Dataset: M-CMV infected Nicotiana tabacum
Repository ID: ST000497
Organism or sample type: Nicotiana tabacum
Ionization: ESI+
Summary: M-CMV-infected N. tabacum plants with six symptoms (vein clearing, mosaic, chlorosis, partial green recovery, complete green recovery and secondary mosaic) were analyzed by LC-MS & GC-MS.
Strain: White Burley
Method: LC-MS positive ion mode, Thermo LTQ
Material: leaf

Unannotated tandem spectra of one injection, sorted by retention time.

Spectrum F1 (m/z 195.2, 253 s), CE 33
- 133.2 (57)
- 134.1 (1000)
- 135.1 (229)

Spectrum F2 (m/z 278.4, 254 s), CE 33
- 90.8 (116)
- 105.0 (124)
- 116.9 (154)
- 148.9 (1000)
- 155.1 (96)
- 191.1 (94)
- 195.1 (60)
- 204.3 (130)
- 205.0 (966)
- 223.0 (62)
- 233.1 (897)
- 234.2 (161)

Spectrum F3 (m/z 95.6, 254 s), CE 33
- 95.0 (680)
- 95.9 (1000)

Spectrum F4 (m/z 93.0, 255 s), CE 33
- 61.0 (15)
- 64.0 (8)
- 74.0 (6)
- 74.9 (9)
- 93.0 (1000)

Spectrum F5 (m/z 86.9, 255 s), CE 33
- 58.9 (7)
- 86.9 (1000)

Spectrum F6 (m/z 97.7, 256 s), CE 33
- 54.9 (8)
- 68.9 (26)
- 69.9 (3)
- 81.1 (2)
- 94.9 (6)
- 97.8 (1000)

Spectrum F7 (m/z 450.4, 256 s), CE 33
- 433.3 (1000)

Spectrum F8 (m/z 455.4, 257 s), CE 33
- 229.3 (43)
- 275.3 (255)
- 292.6 (84)
- 293.4 (279)
- 311.2 (52)
- 327.3 (1000)
- 328.4 (98)
- 367.3 (120)
- 385.4 (219)
- 411.4 (421)
- 412.4 (64)
- 423.4 (41)
- 424.3 (45)
- 436.4 (66)
- 437.3 (318)

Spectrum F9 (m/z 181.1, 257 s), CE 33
- 131.9 (41)
- 132.9 (661)
- 134.0 (1000)
- 135.0 (239)
- 148.9 (53)
- 162.0 (57)
- 162.9 (232)

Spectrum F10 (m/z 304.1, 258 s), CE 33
- 199.0 (163)
- 285.2 (64)
- 286.8 (1000)

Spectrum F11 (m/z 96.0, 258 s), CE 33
- 94.9 (492)
- 95.8 (1000)

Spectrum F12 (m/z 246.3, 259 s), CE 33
- 87.9 (145)
- 101.9 (102)
- 105.9 (161)
- 202.3 (49)
- 228.3 (1000)
- 229.4 (157)

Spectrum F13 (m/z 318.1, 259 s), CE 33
- 144.9 (57)
- 167.0 (70)
- 185.1 (810)
- 247.2 (633)
- 265.1 (865)
- 283.1 (1000)
- 285.2 (75)
- 289.1 (61)
- 299.2 (128)
- 300.2 (136)
- 301.2 (45)

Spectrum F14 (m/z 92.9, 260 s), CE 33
- 91.8 (549)
- 92.9 (1000)

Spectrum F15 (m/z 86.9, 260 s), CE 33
- 59.0 (5)
- 86.9 (1000)

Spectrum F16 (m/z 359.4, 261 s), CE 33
- 312.4 (155)
- 313.3 (1000)
- 314.3 (136)
- 316.3 (69)
- 317.2 (231)

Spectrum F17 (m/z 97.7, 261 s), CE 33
- 68.9 (32)
- 97.9 (1000)

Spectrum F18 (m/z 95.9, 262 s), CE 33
- 95.0 (437)
- 95.9 (1000)

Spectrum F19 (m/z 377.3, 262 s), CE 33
- 229.1 (139)
- 272.5 (56)
- 273.1 (397)
- 274.1 (56)
- 289.3 (89)
- 291.2 (144)
- 333.3 (1000)
- 334.4 (120)
- 359.3 (103)

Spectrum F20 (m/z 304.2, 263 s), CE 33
- 199.0 (227)
- 269.3 (49)
- 285.3 (94)
- 286.3 (361)
- 287.0 (1000)

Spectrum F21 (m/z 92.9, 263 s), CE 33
- 60.8 (30)
- 73.9 (6)
- 76.9 (6)
- 92.9 (1000)

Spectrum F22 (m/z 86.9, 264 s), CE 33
- 58.9 (5)
- 69.0 (5)
- 86.8 (1000)

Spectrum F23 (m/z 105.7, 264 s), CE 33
- 59.9 (13)
- 73.0 (19)
- 76.9 (7)
- 86.8 (29)
- 87.9 (45)
- 89.0 (18)
- 105.9 (1000)

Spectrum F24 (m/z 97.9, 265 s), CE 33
- 54.9 (23)
- 69.0 (16)
- 98.0 (1000)

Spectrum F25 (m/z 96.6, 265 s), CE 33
- 95.8 (1000)
- 96.9 (500)

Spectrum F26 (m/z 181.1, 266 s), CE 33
- 132.2 (65)
- 132.9 (596)
- 133.9 (1000)
- 135.0 (254)
- 148.9 (70)
- 162.1 (60)
- 162.9 (265)

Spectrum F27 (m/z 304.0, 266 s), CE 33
- 199.0 (144)
- 285.2 (153)
- 286.7 (1000)

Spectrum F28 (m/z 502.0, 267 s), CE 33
- 199.4 (157)
- 253.1 (309)
- 254.2 (133)
- 304.6 (142)
- 321.1 (249)
- 322.4 (147)
- 327.3 (137)
- 343.1 (187)
- 420.4 (146)
- 440.7 (147)
- 441.6 (189)
- 443.5 (313)
- 444.3 (199)
- 455.3 (402)
- 456.4 (347)
- 457.5 (497)
- 458.5 (223)
- 465.4 (327)
- 466.7 (299)
- 468.5 (242)
- 469.2 (338)
- 470.2 (246)
- 472.0 (184)
- 482.5 (577)
- 483.4 (1000)
- 484.4 (955)
- 485.4 (409)
- 486.7 (200)

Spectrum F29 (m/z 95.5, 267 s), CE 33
- 94.9 (510)
- 95.9 (1000)

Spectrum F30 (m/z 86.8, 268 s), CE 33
- 58.9 (4)
- 68.9 (5)
- 70.0 (1)
- 86.9 (1000)

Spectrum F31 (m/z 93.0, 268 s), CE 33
- 60.0 (6)
- 61.0 (18)
- 74.0 (7)
- 74.7 (12)
- 93.1 (1000)

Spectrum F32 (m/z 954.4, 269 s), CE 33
- 627.4 (74)
- 639.4 (89)
- 669.4 (79)
- 760.5 (67)
- 792.5 (1000)
- 831.6 (99)
- 922.5 (51)

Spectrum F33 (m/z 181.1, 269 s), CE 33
- 132.0 (46)
- 133.0 (671)
- 134.1 (1000)
- 135.1 (226)
- 149.0 (46)
- 162.2 (83)
- 163.1 (321)

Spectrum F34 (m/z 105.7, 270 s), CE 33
- 60.0 (16)
- 72.9 (31)
- 76.9 (8)
- 86.9 (21)
- 87.9 (47)
- 89.0 (24)
- 105.9 (1000)

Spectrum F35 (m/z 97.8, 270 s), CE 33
- 55.0 (8)
- 68.7 (28)
- 97.9 (1000)

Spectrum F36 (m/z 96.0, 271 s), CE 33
- 95.0 (468)
- 95.9 (1000)

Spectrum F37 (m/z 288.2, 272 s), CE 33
- 253.1 (1000)
- 269.4 (123)
- 270.2 (202)

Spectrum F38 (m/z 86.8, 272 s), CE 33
- 85.9 (823)
- 86.8 (1000)

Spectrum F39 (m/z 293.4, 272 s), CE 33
- 217.1 (415)
- 218.3 (98)
- 219.1 (1000)
- 220.2 (146)
- 247.2 (85)
- 275.3 (189)

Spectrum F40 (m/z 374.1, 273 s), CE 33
- 235.0 (164)
- 253.1 (66)
- 339.0 (94)
- 357.1 (1000)

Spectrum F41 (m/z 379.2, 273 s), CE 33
- 231.1 (132)
- 275.1 (611)
- 276.2 (87)
- 293.3 (99)
- 335.1 (1000)
- 336.3 (123)

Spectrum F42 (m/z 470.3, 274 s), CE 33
- 453.3 (1000)

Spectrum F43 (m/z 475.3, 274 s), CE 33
- 170.8 (106)
- 215.2 (152)
- 231.2 (100)
- 235.0 (83)
- 265.1 (81)
- 287.2 (222)
- 292.2 (210)
- 296.3 (107)
- 302.4 (84)
- 324.6 (84)
- 347.3 (317)
- 359.3 (142)
- 387.4 (106)
- 397.3 (166)
- 405.5 (135)
- 406.4 (142)
- 411.2 (230)
- 414.1 (105)
- 418.0 (100)
- 429.3 (118)
- 431.5 (281)
- 432.4 (198)
- 438.8 (239)
- 439.4 (106)
- 446.6 (140)
- 456.4 (413)
- 457.4 (1000)
- 458.6 (233)

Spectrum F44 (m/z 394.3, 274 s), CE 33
- 191.1 (101)
- 209.0 (831)
- 377.1 (1000)

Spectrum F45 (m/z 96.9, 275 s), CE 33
- 95.9 (1000)
- 96.9 (576)

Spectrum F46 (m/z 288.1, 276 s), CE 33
- 253.0 (1000)
- 270.0 (128)

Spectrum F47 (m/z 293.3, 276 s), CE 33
- 217.2 (98)
- 219.1 (1000)
- 220.2 (135)
- 275.2 (82)

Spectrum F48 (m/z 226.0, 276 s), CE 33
- 209.1 (1000)

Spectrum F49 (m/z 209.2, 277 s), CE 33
- 133.1 (193)
- 134.1 (1000)
- 135.0 (524)
- 136.0 (77)

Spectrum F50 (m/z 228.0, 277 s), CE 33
- 210.1 (1000)
- 211.2 (44)

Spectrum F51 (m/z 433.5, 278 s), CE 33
- 196.4 (45)
- 216.4 (70)
- 225.2 (56)
- 232.2 (51)
- 235.1 (63)
- 256.3 (46)
- 267.3 (49)
- 271.4 (150)
- 276.3 (45)
- 293.6 (72)
- 296.3 (59)
- 311.4 (86)
- 313.1 (170)
- 332.3 (45)
- 342.8 (65)
- 386.4 (110)
- 387.2 (108)
- 388.4 (82)
- 389.4 (98)
- 396.3 (120)
- 397.2 (188)
- 400.2 (48)
- 401.3 (171)
- 402.3 (55)
- 413.5 (137)
- 414.7 (485)
- 415.4 (1000)
- 416.5 (196)
